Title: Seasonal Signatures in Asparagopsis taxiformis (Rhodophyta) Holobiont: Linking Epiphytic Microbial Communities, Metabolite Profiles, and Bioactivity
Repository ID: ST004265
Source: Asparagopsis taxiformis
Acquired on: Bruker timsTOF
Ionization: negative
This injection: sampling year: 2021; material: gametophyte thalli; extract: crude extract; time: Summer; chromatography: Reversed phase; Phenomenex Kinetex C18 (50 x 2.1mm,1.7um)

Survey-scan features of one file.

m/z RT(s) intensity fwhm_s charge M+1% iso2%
414.665 336 8.1e3 5 - - -
408.729 336 7.6e3 7 - - -
412.127 336 7.4e3 8 - - -
538.696 336 6.4e3 18 1 26 58
406.140 336 6.2e3 8 - - -
404.734 336 5.5e3 7 - - -
642.507 336 5.2e3 11 - - -
536.698 336 4.8e3 14 1 42 -
640.508 336 4.4e3 11 - - -
290.860 336 4.4e3 14 - - -
121.029 336 4.4e3 8 - - -
644.505 336 4.3e3 11 - - -
288.864 336 3.5e3 13 - - -
452.119 336 2.9e3 8 - - -
292.857 336 2.4e3 15 - - -
486.065 336 2.3e3 7 - - -
221.084 336 2.2e3 10 - - -
638.510 336 1.9e3 8 - - -
560.819 336 1.7e3 11 - - -
542.691 336 1.4e3 10 - - -
529.062 336 1.4e3 8 - - -
454.735 336 1.2e3 8 - - -
500.683 337 7.4e3 10 - - -
502.680 337 5.7e3 10 - - -
498.684 337 4.9e3 8 - - -
215.082 337 3.3e3 8 - - -
141.017 337 2.1e3 195 - - -
646.503 337 1.8e3 8 - - -
580.647 337 1.4e3 7 - - -
118.890 337 1.2e3 33 - - -
359.991 339 4.8e3 8 - - -
357.993 339 4.7e3 8 - - -
388.924 339 3.4e3 6 - - -
386.926 339 3.3e3 6 - - -
572.854 339 3.0e3 7 - - -
582.646 339 1.9e3 15 - - -
368.758 341 7.1e3 8 - - -
442.659 341 7.0e3 8 - - -
456.674 341 6.5e3 13 - - -
288.881 341 6.3e3 8 - - -
286.884 341 5.0e3 8 - - -
372.753 341 4.9e3 6 - - -
440.661 341 4.0e3 8 - - -
332.871 341 3.2e3 8 - - -
616.681 341 2.7e3 12 - - -
330.873 341 2.5e3 6 - - -
618.677 341 2.2e3 10 - - -
614.683 341 2.2e3 8 - - -
452.779 341 2.1e3 6 - - -
462.779 341 2.1e3 6 - - -
199.134 341 1.9e3 7 - - -
516.815 341 1.9e3 13 - - -
518.814 341 1.7e3 15 - - -
584.643 341 1.7e3 8 - - -
546.671 341 1.7e3 9 - - -
420.712 341 1.7e3 8 - - -
548.669 341 1.5e3 15 - - -
233.085 341 1.4e3 6 - - -
511.849 342 9.6e3 8 - - -
460.782 342 3.2e3 8 - - -
290.878 342 3.2e3 6 - - -
478.736 342 2.7e3 6 - - -
432.873 342 1.9e3 6 - - -
628.593 342 1.6e3 6 - - -
412.708 344 8.8e3 8 - - -
549.633 344 2.6e3 6 - - -
213.149 344 1.5e3 22 - - -
248.756 344 1.3e3 13 - - -
465.703 345 4.1e3 11 - - -
660.633 345 2.7e3 9 - - -
422.710 345 2.3e3 9 - - -
662.631 345 2.3e3 8 - - -
116.928 345 2.2e3 146 - - -
664.629 345 1.2e3 6 - - -
626.595 345 1.2e3 9 - - -
532.571 347 5.8e3 8 - - -
530.573 347 5.2e3 8 - - -
476.823 347 5.1e3 9 - - -
446.831 347 3.9e3 12 - - -
474.825 347 3.7e3 10 - - -
478.821 347 3.6e3 6 - - -
463.705 347 2.7e3 12 - - -
528.575 347 2.5e3 6 - - -
534.569 347 2.4e3 6 - - -
424.707 347 2.2e3 7 - - -
444.832 347 2.1e3 6 - - -
246.897 348 4.4e3 7 - - -
244.900 348 3.9e3 7 - - -
208.923 348 2.8e3 9 - - -
448.828 348 2.7e3 10 - - -
381.823 348 2.5e3 7 - - -
353.233 348 2.2e3 7 - - -
172.942 348 1.9e3 27 - - -
302.788 348 1.7e3 18 - - -
161.100 348 1.5e3 18 - - -
380.745 350 8.5e3 7 - - -
431.047 350 6.0e3 7 - - -
378.747 350 5.3e3 7 - - -
525.016 350 4.9e3 8 - - -
334.756 350 4.8e3 8 - - -
528.678 350 3.4e3 7 - - -
286.868 350 2.7e3 7 - - -
530.676 350 2.5e3 6 - - -
526.681 350 2.5e3 7 - - -
228.932 350 2.0e3 32 - - -
492.778 350 1.5e3 7 - - -
372.822 350 1.2e3 8 - - -
468.657 351 9.7e3 10 - - -
466.659 351 6.5e3 10 - - -
446.859 351 4.5e3 10 - - -
614.662 351 2.6e3 7 - - -
464.661 351 1.8e3 10 - - -
470.655 353 6.2e3 10 - - -
253.093 353 4.3e3 98 - - -
487.804 353 2.6e3 16 - - -
365.233 353 2.3e3 10 - - -
227.165 353 1.6e3 18 - - -
472.653 353 1.5e3 5 - - -
582.671 354 3.2e3 10 - - -
580.674 354 2.4e3 9 - - -
584.669 354 2.2e3 9 - - -
326.824 354 2.2e3 5 - - -
170.885 354 1.3e3 7 - - -
722.415 355 5.0e3 7 - - -
720.417 355 4.9e3 7 - - -
570.644 355 4.1e3 10 - - -
473.869 355 4.1e3 9 - - -
586.567 355 3.5e3 10 - - -
588.566 355 3.3e3 10 - - -
718.418 355 2.9e3 6 - - -
724.413 355 2.9e3 7 - - -
572.642 355 2.9e3 9 - - -
590.766 355 2.8e3 12 - - -
568.646 355 2.7e3 9 - - -
768.403 355 2.7e3 6 - - -
770.402 355 1.9e3 6 - - -
590.565 355 1.6e3 6 - - -
306.802 355 1.5e3 27 - - -
237.098 355 1.5e3 12 - - -
460.827 357 9.7e3 18 1 33 106
235.101 357 8.7e3 9 - - -
229.101 357 6.2e3 9 - - -
676.468 357 4.5e3 7 - - -
678.465 357 3.3e3 9 - - -
616.592 357 3.1e3 11 - - -
614.594 357 3.0e3 12 - - -
674.469 357 2.9e3 9 - - -
276.936 357 2.7e3 6 - - -
459.830 357 2.6e3 19 - - -
548.565 357 2.2e3 6 - - -
122.967 357 2.1e3 145 - - -
516.643 357 2.1e3 6 - - -
592.764 357 2.0e3 10 - - -
546.568 357 2.0e3 8 - - -
588.769 357 1.7e3 9 - - -
308.859 357 1.4e3 13 - - -
578.593 358 1.0e4 8 - - -
167.107 358 8.8e3 8 - - -
582.589 358 5.0e3 7 - - -
576.593 358 4.7e3 6 - - -
464.821 358 3.0e3 21 - - -
514.645 358 2.8e3 10 - - -
636.715 358 2.7e3 11 - - -
634.717 358 2.7e3 15 - - -
396.743 358 2.7e3 8 - - -
222.880 358 2.3e3 48 - - -
234.871 360 5.6e3 7 - - -
444.688 360 5.6e3 9 - - -
680.664 360 3.8e3 10 - - -
236.868 360 2.7e3 7 - - -
224.877 360 2.5e3 59 - - -
682.660 360 1.9e3 7 - - -
213.149 360 1.8e3 7 - - -
244.828 360 1.4e3 28 - - -
632.718 360 1.4e3 7 - - -
438.696 362 6.6e3 9 - - -
504.776 362 6.3e3 14 1 45 -
232.873 362 5.1e3 9 - - -
196.897 362 3.3e3 7 - - -
678.666 362 2.9e3 14 - - -
126.921 362 2.8e3 13 - - -
198.893 362 2.8e3 12 - - -
313.789 362 2.7e3 7 - - -
315.787 362 2.5e3 7 - - -
304.804 362 2.2e3 61 - - -
124.924 362 2.1e3 10 - - -
503.780 362 2.0e3 9 - - -
184.863 362 1.6e3 32 - - -
138.940 362 1.6e3 12 - - -
230.871 362 1.4e3 12 - - -
357.739 364 9.6e3 9 - - -
282.815 364 6.9e3 9 - - -
171.139 364 5.6e3 8 - - -
361.734 364 4.8e3 9 - - -
355.741 364 3.8e3 9 - - -
724.613 364 3.5e3 11 - - -
726.611 364 2.4e3 11 - - -
612.598 364 2.4e3 12 - - -
610.600 364 2.2e3 8 - - -
722.615 364 2.2e3 11 - - -
